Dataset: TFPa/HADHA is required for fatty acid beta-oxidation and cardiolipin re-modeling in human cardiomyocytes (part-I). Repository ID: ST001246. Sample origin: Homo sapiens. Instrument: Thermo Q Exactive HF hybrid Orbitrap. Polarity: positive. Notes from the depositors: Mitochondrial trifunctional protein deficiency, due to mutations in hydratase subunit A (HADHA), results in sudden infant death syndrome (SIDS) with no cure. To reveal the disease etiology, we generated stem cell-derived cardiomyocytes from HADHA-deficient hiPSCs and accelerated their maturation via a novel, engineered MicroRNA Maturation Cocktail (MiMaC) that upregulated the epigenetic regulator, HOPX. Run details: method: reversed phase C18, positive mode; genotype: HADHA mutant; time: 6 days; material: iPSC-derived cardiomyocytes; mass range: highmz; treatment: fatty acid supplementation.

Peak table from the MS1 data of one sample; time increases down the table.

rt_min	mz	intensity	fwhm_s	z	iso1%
5.73	1564.1682	6.1e6	5	1	99
5.73	1504.1089	4.2e6	6	1	90
5.73	1624.2254	4.0e6	4	1	106
5.73	1478.0942	3.9e6	4	1	93
5.73	1538.1541	3.5e6	4	1	96
5.73	1472.1445	3.2e6	5	1	94
5.73	1582.2159	2.2e6	5	1	105
5.73	1466.1856	2.2e6	5	1	85
5.73	1522.1497	2.0e6	4	1	86
5.73	1516.2052	2.0e6	6	-	-
5.73	1470.0920	1.5e6	4	1	95
5.73	1586.1329	1.1e6	5	1	92
5.73	1452.0784	1.1e6	4	1	85
5.73	1528.1005	1.0e6	5	1	84
5.73	1502.0787	5.9e5	4	1	74
5.73	1494.1017	4.7e5	5	-	-
5.75	1517.2072	1.7e6	4	1	46
5.75	1568.1208	1.2e6	3	1	109
5.76	1492.2051	4.9e6	3	1	93
5.76	1498.1588	4.6e6	5	1	92
5.76	1594.1404	2.5e6	5	1	99
5.76	1584.2286	1.4e6	6	-	-
5.76	1524.1717	1.2e6	5	-	-
5.76	1684.1746	7.2e5	4	1	97
5.76	1617.1167	5.2e5	6	1	69
5.76	1650.2415	4.5e5	5	1	109
5.79	1590.1894	1.2e6	6	1	92
5.79	1585.2338	1.1e6	5	-	-
5.79	1530.1201	1.1e6	6	1	95
5.79	1525.1781	8.5e5	5	-	-
5.79	1543.2188	5.6e5	2	1	57
5.79	1612.1611	5.3e5	5	1	107
5.79	1616.1121	5.0e5	6	-	-
5.79	1526.0880	4.9e5	7	1	101
5.79	1620.1560	4.8e5	4	1	100
5.79	1519.2130	4.2e5	6	1	25
5.80	1429.0834	7.1e5	3	-	-
5.80	1549.1736	6.6e5	3	1	74
5.83	1236.9640	1.2e6	3	1	83
5.84	1214.9822	1.1e6	3	1	81
5.84	1342.9276	1.2e6	4	1	95
5.84	1378.0640	4.2e5	3	1	82
5.86	1426.0609	1.5e6	3	1	91
5.86	1494.0922	7.8e5	3	1	90
5.87	1404.0793	8.1e6	3	1	87
5.87	1472.1054	3.3e6	4	1	91
5.87	1544.1163	1.0e6	5	1	100
5.87	1537.1302	6.1e5	2	1	53
5.87	1483.1500	4.0e5	1	-	-
5.89	1476.0740	1.5e6	3	1	101
5.89	1454.0946	1.8e7	3	1	93
5.89	1522.1199	5.3e6	3	1	96
5.89	1624.2245	1.8e6	3	1	104
5.89	1461.1733	1.6e6	3	1	85
5.89	1571.2442	9.2e5	3	1	100
5.89	1582.1788	8.4e5	3	1	94
5.89	1594.1340	6.6e5	4	1	100
5.89	1377.8577	6.5e5	5	1	79
5.89	1650.2388	6.1e5	4	1	95
5.89	1492.1047	5.2e5	3	1	79
5.90	1504.1104	3.0e7	3	1	96
5.90	1564.1668	1.2e7	3	1	99
5.90	1480.1098	8.5e6	4	1	92
5.90	1511.1893	4.4e6	3	1	99
5.90	1590.1829	3.0e6	4	1	104
5.90	1430.0937	2.5e6	3	1	84
5.90	1526.0877	1.9e6	4	1	89
5.90	1537.2126	1.1e6	2	1	121
5.90	1586.1443	8.5e5	4	1	88
5.90	1498.1251	8.2e5	5	1	100
5.90	1487.1971	6.9e5	4	1	105
5.90	1534.1667	6.9e5	5	-	-
5.90	1355.8762	6.6e5	4	1	81
5.90	1550.1473	4.5e5	2	-	-
5.93	1530.1234	5.1e6	4	1	98
5.93	1464.1343	9.0e5	4	1	99
5.93	1514.1502	8.7e6	5	1	95
5.93	1574.2086	2.0e6	3	1	103
5.93	1521.2262	7.2e5	3	1	83
5.93	1509.1247	4.0e5	4	-	-
5.94	1548.1388	1.1e6	6	1	114
5.94	1502.0884	7.2e5	5	1	98
5.94	1556.1366	6.6e5	4	1	86
5.94	1552.1053	4.6e5	3	1	102
5.94	1529.0993	4.1e5	5	-	-
5.95	1540.1662	5.5e6	3	1	97
5.95	1524.1977	5.1e6	3	1	96
5.95	1490.1520	3.7e6	3	1	91
5.95	1536.1310	1.8e6	3	1	90
5.95	1560.1970	4.6e5	3	1	41
5.95	1570.1249	4.1e5	3	1	75
5.96	1562.1442	1.3e6	6	1	98
5.96	1512.1313	9.1e5	3	1	94
5.97	1580.1520	4.3e5	3	-	-
5.99	1550.2120	6.7e6	5	1	97
5.99	1572.1951	1.4e6	3	-	-
5.99	1573.1771	1.0e6	3	1	51
6.00	1584.2215	2.5e6	3	-	-
6.00	1586.2289	1.7e6	3	1	56
6.00	1538.1475	1.4e6	5	1	88
6.00	1621.2608	5.2e5	3	1	82
6.00	1601.2904	5.2e5	2	-	-
6.01	1517.1696	3.0e6	8	1	52
6.01	1628.1705	7.0e5	3	1	78
6.01	1614.1819	4.3e5	4	1	73
6.02	1576.2262	4.8e7	4	1	98
6.02	1598.2062	8.2e6	3	1	99
6.02	1598.7090	1.7e6	3	1	69
6.02	1204.4028	1.5e6	3	2	149
6.02	1543.1838	1.2e6	4	1	44
6.02	1587.7140	1.2e6	3	1	63
6.02	1568.1938	8.2e5	7	1	101
6.02	1573.2689	5.8e5	4	1	110
6.02	1603.6940	4.8e5	4	1	66
6.02	1568.6811	4.6e5	3	2	179
6.02	1627.6910	3.9e5	3	1	91
6.02	1577.4117	6.0e5	3	-	-
6.02	1577.4666	4.0e5	4	1	57
6.04	1624.2220	7.6e5	3	1	107
6.04	1602.6997	4.7e5	5	-	-
6.05	1602.2398	8.7e6	4	1	98
6.05	1610.2438	8.8e5	4	1	115
6.05	1589.6871	8.2e5	2	2	138
6.05	1987.4781	4.3e5	4	1	72
6.05	1987.9781	3.9e5	4	1	65
6.05	1606.1749	1.5e6	8	1	109
6.05	1580.6710	4.5e5	6	-	-
6.06	1558.1790	1.3e7	3	1	101
6.06	1580.1550	4.2e6	3	1	113
6.06	1498.1205	8.2e5	5	1	103
6.06	1592.1835	6.0e5	8	1	90
6.06	1628.2578	5.1e5	3	1	89
6.06	1522.1153	4.3e5	4	1	70
6.06	1571.6415	4.3e5	4	2	111
6.07	1584.1932	4.0e6	3	1	98
6.07	1614.1586	4.9e5	4	1	89
6.08	1540.1320	1.3e7	4	1	98
6.08	1566.1471	2.7e6	4	1	97
6.08	1588.1310	1.2e6	4	1	110
6.08	1565.1223	8.9e5	4	-	-
6.10	1562.1098	4.7e6	4	1	99
6.10	1524.1344	9.9e5	5	1	92
6.10	1584.0922	9.8e5	3	1	98
6.10	1569.2049	7.9e5	2	-	-
6.11	1490.1163	2.5e6	3	1	96
6.11	1512.0980	1.4e6	2	1	90
6.11	1534.0779	5.1e5	3	1	85
6.13	1440.1007	5.6e5	4	1	86
6.13	1462.0827	4.1e5	3	1	88
6.17	1231.0553	5.0e5	3	1	89
6.17	1488.0986	4.1e5	4	1	79
6.19	1359.8489	2.5e7	4	1	77
6.19	1333.8329	1.1e7	3	1	76
6.19	1337.8664	7.6e6	4	1	77
6.19	1311.8509	3.1e6	3	1	80
6.19	1536.0885	9.0e5	4	1	112
6.19	1542.1908	9.0e5	2	1	86
6.19	1466.1161	8.5e5	3	1	85
6.19	1544.0945	8.2e5	5	1	93
6.19	1560.1934	5.8e5	3	1	84
6.19	1474.1204	5.2e5	4	1	102
6.19	1375.8210	4.7e5	3	1	66
6.19	1564.1596	4.1e5	4	1	93
6.20	1568.1985	6.1e5	3	1	86
6.21	1500.1362	1.4e7	3	1	93
6.21	1492.1316	1.2e7	3	1	92
6.21	1508.1407	4.6e6	3	1	94
6.21	1514.1121	4.2e6	4	1	95
6.21	1522.1169	3.5e6	4	1	99
6.21	1531.1283	9.7e5	4	1	58
6.21	1522.6183	4.8e5	4	1	72
6.21	1891.3989	4.7e5	3	2	114
6.21	1518.6156	4.1e5	4	1	83
6.21	1518.1421	1.8e6	4	1	84
6.21	1540.1262	6.8e5	5	1	78
6.23	1526.1504	2.1e6	4	1	85
6.23	1534.1626	9.4e5	3	1	98
6.25	1548.1332	6.6e5	5	1	91
6.30	1288.8343	5.8e5	5	-	-
6.31	1287.8311	7.7e5	5	-	-
6.31	1265.8494	7.8e5	5	1	74
6.37	1534.1591	9.4e5	3	1	103
6.37	1508.1438	7.1e5	3	-	-
6.37	1556.1397	6.2e5	3	1	97
6.39	1509.1470	6.9e5	3	-	-
6.39	1530.1239	4.3e5	3	1	105
6.50	1482.1255	4.1e5	3	1	89
6.52	1587.2172	9.0e5	4	1	115
6.53	1565.2344	2.9e6	4	1	100
6.53	1460.1423	7.6e5	4	1	92
6.53	1610.7385	3.8e5	3	1	76
6.54	1543.2518	3.7e6	3	1	93
6.54	1633.2583	1.4e6	4	1	114
6.54	1528.1696	8.7e5	3	1	97
6.54	1606.7898	4.9e5	4	2	172
6.55	1626.3620	1.1e7	3	1	101
6.55	1648.3442	3.6e6	4	1	108
6.55	1611.2771	2.1e6	3	1	105
6.55	1242.0046	9.1e5	4	2	161
6.55	1517.2362	8.1e5	3	1	98
6.55	1539.2195	5.6e5	5	1	101
6.55	1569.2673	4.9e5	4	1	79
6.55	1648.8531	4.4e5	3	1	76
6.55	1655.2406	4.0e5	5	1	116
6.56	1600.3478	7.3e6	3	1	109
6.56	1622.3317	2.6e6	4	1	109
6.56	1574.3347	1.3e6	3	1	107
6.56	1585.2648	8.8e5	3	1	97
6.56	1228.9974	8.7e5	4	2	158
6.56	1635.8460	6.1e5	3	1	82
6.56	1636.3353	5.6e5	3	1	83
6.58	1596.3096	7.0e5	5	1	87
6.58	1607.2478	3.8e5	2	-	-
6.79	1212.0384	6.1e5	4	1	87
6.79	1262.0533	4.5e5	3	1	88
6.84	1361.8674	2.2e6	3	1	77
6.84	1339.8862	8.2e5	4	1	76
6.84	1264.0616	4.4e5	3	1	88
6.85	1237.1024	6.7e5	2	1	80
6.85	1564.2077	4.5e5	3	1	99
7.09	1208.1760	1.5e6	4	1	90
7.48	1318.2374	1.6e6	3	1	94
7.50	1292.2221	9.4e5	3	1	88
8.78	1419.9332	5.2e5	7	1	89
8.81	1467.9258	2.2e6	4	1	95
8.81	1489.9101	1.4e6	4	1	94
8.81	1414.9774	5.6e5	9	1	83
8.81	1397.9496	5.4e5	9	1	93
8.81	1468.4284	5.1e5	4	1	48
8.81	1490.4114	4.8e5	4	2	273
8.81	1547.8681	4.3e5	5	1	113
8.84	1423.9640	8.0e6	7	-	-
8.84	1441.9945	7.4e6	6	-	-
8.84	1425.9702	3.4e6	6	1	34
8.84	1444.0012	1.2e6	6	1	26
8.84	1491.0068	1.2e6	6	1	94
8.84	1448.9564	8.2e5	7	-	-
8.84	1492.4279	5.6e5	3	2	98
8.87	1440.9911	8.4e6	6	-	-
8.87	1424.9674	7.0e6	6	-	-
8.87	1445.9455	5.2e6	7	1	92
8.87	1442.9977	3.4e6	6	-	-
8.87	1496.9559	9.7e5	10	-	-
8.88	1467.0061	6.8e7	4	1	89
8.88	1449.9803	6.4e7	4	1	88
8.88	1471.9594	4.1e7	4	1	86
8.88	1487.9308	9.9e5	5	1	87
8.88	1537.0826	7.7e5	4	1	100
8.88	1451.0777	6.8e5	2	1	30
8.88	1467.2162	6.2e5	2	1	79
8.88	1517.0206	3.9e5	7	1	81
8.89	1496.0391	9.0e5	4	1	60
8.89	1450.1879	5.1e5	4	1	105
8.92	1493.9391	4.5e6	7	1	103
8.92	1494.4427	1.4e6	6	1	60
8.92	1504.9315	7.1e5	8	2	171
8.92	1509.9086	4.0e5	7	1	110
8.92	1506.4375	8.0e5	7	-	-
8.94	1515.9248	1.9e6	8	1	98
8.94	1505.9359	1.1e6	7	-	-
8.94	1516.4265	7.9e5	5	2	234
8.96	1573.8833	5.1e5	6	1	91
8.97	1506.9427	4.4e5	8	-	-
8.97	1493.0218	4.6e6	4	-	-
8.97	1475.9935	4.2e6	4	1	93
8.97	1517.9305	8.8e5	11	-	-
8.99	1497.9755	3.6e6	5	1	91
8.99	1507.9535	4.3e5	5	-	-
8.99	1529.9365	4.0e5	5	1	64
8.99	1494.0243	4.1e6	4	1	47
8.99	1519.9568	1.5e6	5	1	84
8.99	1518.4421	5.8e5	5	2	104
8.99	1507.4503	5.6e5	5	-	-
8.99	1529.4348	4.8e5	5	1	58
9.01	1541.9414	7.8e5	5	1	99
9.16	1469.9396	8.3e5	3	1	97
9.16	1491.9274	6.5e5	5	1	88
9.18	1443.0071	3.4e6	5	1	81
9.18	1425.9797	3.2e6	6	1	92
9.18	1447.9618	2.5e6	7	1	87
9.23	1469.0222	3.2e7	4	1	89
9.23	1451.9961	3.1e7	4	1	88
9.23	1473.9756	2.0e7	4	1	90
9.23	1495.9545	3.8e6	7	1	101
9.23	1517.9404	1.8e6	9	1	106
9.23	1496.4596	1.3e6	6	1	64
9.23	1518.4418	7.7e5	8	2	243
9.23	1506.9476	6.6e5	7	2	176
9.23	1489.9428	5.0e5	5	1	88
9.26	1519.9461	9.2e5	10	-	-
9.29	1575.8988	5.1e5	10	1	110
9.29	1520.4573	4.5e5	6	-	-
9.29	1508.9591	4.3e5	9	2	106
9.29	1499.9909	2.0e6	7	1	89
9.30	1495.0374	3.6e6	5	1	75
9.30	1478.0080	3.4e6	5	1	86
9.32	1521.9717	8.3e5	6	1	93
9.32	1543.9578	4.9e5	7	1	100
9.51	1427.9952	7.0e5	5	1	85
9.51	1445.0224	6.8e5	5	1	86
9.51	1449.9781	6.6e5	6	1	85
9.55	1471.0378	6.4e6	5	1	90
9.55	1454.0113	6.3e6	5	1	88
9.55	1475.9916	4.6e6	5	1	90
9.55	1497.9718	2.1e6	6	1	94
9.55	1519.9561	1.4e6	7	1	98
9.55	1498.4756	5.1e5	5	1	53
9.55	1520.4576	4.5e5	5	1	77
9.55	1577.9147	4.4e5	8	1	107
9.58	1480.0241	9.1e5	7	-	-
9.58	1497.0542	8.6e5	6	1	68
9.60	1502.0073	7.3e5	8	1	91
9.61	1481.0299	7.7e5	6	1	49
9.61	1523.9876	4.2e5	8	1	85
9.86	1478.0103	5.3e5	7	1	86
9.86	1456.0292	5.1e5	6	1	87
9.86	1474.0574	3.9e5	6	1	45
9.89	1473.0562	4.8e5	6	-	-
10.25	1810.5127	4.7e5	4	1	127
10.25	1836.5281	4.0e5	4	1	130
10.29	1734.4803	4.2e5	4	1	116
10.30	1632.4328	6.0e5	3	1	113
10.31	1658.4479	8.9e5	4	1	114
10.34	1684.4626	2.1e6	3	1	121
10.35	1710.4779	2.7e6	3	1	120
10.35	1705.5232	3.9e5	3	1	119
10.37	1736.4931	3.0e6	4	1	121
10.37	1731.5383	4.2e5	4	1	120
10.39	1762.5083	2.2e6	4	1	118
10.39	1788.5233	1.0e6	4	1	114
10.57	1789.5313	6.7e5	4	1	66
10.57	1814.5439	6.2e5	4	-	-
10.57	1816.5496	5.4e5	4	-	-
10.57	1840.5590	4.9e5	5	1	129
10.58	1815.5467	8.0e5	5	-	-
10.58	1788.5280	5.3e5	4	-	-
10.67	1738.5067	4.6e5	2	1	130
10.68	1764.5207	8.7e5	3	1	127
10.69	1790.5349	6.6e5	3	1	132
10.69	1662.4759	2.2e6	4	1	113
10.69	1817.5570	4.1e5	5	-	-
10.70	1688.4918	6.5e6	4	1	112
10.70	1657.5206	9.5e5	4	1	120
10.72	1714.5075	1.0e7	4	1	121
10.72	1709.5531	4.9e6	4	1	120
10.72	1683.5373	2.9e6	4	1	114
10.73	1741.5259	1.4e7	5	-	-
10.73	1735.5684	5.0e6	4	1	125
10.73	1744.5352	1.2e6	4	1	24
10.73	1799.4829	3.9e5	5	1	94
10.74	1740.5228	1.1e7	5	-	-
10.74	1742.5287	8.8e6	4	1	43
10.74	1761.5834	2.9e6	4	1	125
10.75	1766.5379	7.3e6	4	1	121
10.75	1787.5994	8.9e5	5	1	123
10.77	1792.5541	2.9e6	4	1	128
10.79	1818.5708	7.5e5	4	1	122
10.87	1844.5892	6.2e5	4	1	129
10.89	1870.6044	4.9e5	4	1	131
11.09	1718.5394	2.1e6	4	-	-
11.09	1692.5231	3.9e5	4	1	118
11.10	1771.5733	6.7e6	4	-	-
11.10	1744.5551	4.4e6	4	1	124
11.10	1719.5429	2.4e6	4	1	60
11.10	1765.6159	2.1e6	3	1	128
11.10	1739.6007	1.9e6	3	1	116
11.10	1773.5792	1.8e6	4	-	-
11.10	1713.5846	8.2e5	3	1	121
11.10	1768.6277	7.3e5	3	-	-
11.12	1770.5701	5.4e6	4	-	-
11.12	1772.5762	4.3e6	4	-	-
11.12	1796.5851	3.8e6	5	1	126
11.12	1767.6223	1.7e6	3	-	-
11.12	1791.6306	1.5e6	4	1	121
11.12	1822.6004	1.3e6	5	1	126
11.12	1774.5826	6.3e5	4	1	27
11.12	1817.6458	5.0e5	4	1	128
11.21	1432.2854	1.7e6	3	1	108
11.21	1427.3311	7.0e5	3	1	106
11.21	1380.2542	5.3e5	3	1	106
11.47	1800.6225	4.6e5	3	1	124
11.57	1495.2730	4.3e5	2	1	70
11.58	1441.3248	5.1e5	6	-	-
11.59	1431.3615	1.6e8	4	1	109
11.59	1414.3338	9.6e6	4	1	110
11.59	1417.3440	2.2e6	4	-	-
11.59	1431.1494	8.9e5	4	1	113
11.59	1432.5742	8.3e5	3	1	65
11.60	1416.3406	5.5e6	4	-	-
11.60	1418.3481	6.0e5	4	-	-
11.60	1432.5313	5.9e5	2	-	-
11.63	1436.3110	3.5e7	7	1	113
11.63	1433.1542	5.7e5	4	-	-
11.63	1432.1938	4.8e5	1	1	71
12.05	1281.0559	1.4e6	2	1	93
12.05	1286.0088	5.4e5	2	1	94
12.15	1263.1908	4.1e6	2	1	102
12.22	1331.2523	1.6e7	1	1	105
12.22	1336.1995	9.8e5	2	1	107
12.22	1394.1646	4.4e5	2	1	105
12.27	1399.3150	8.3e6	2	1	109
12.27	1404.2604	5.8e5	2	1	116
12.32	1467.3776	1.6e6	2	1	116
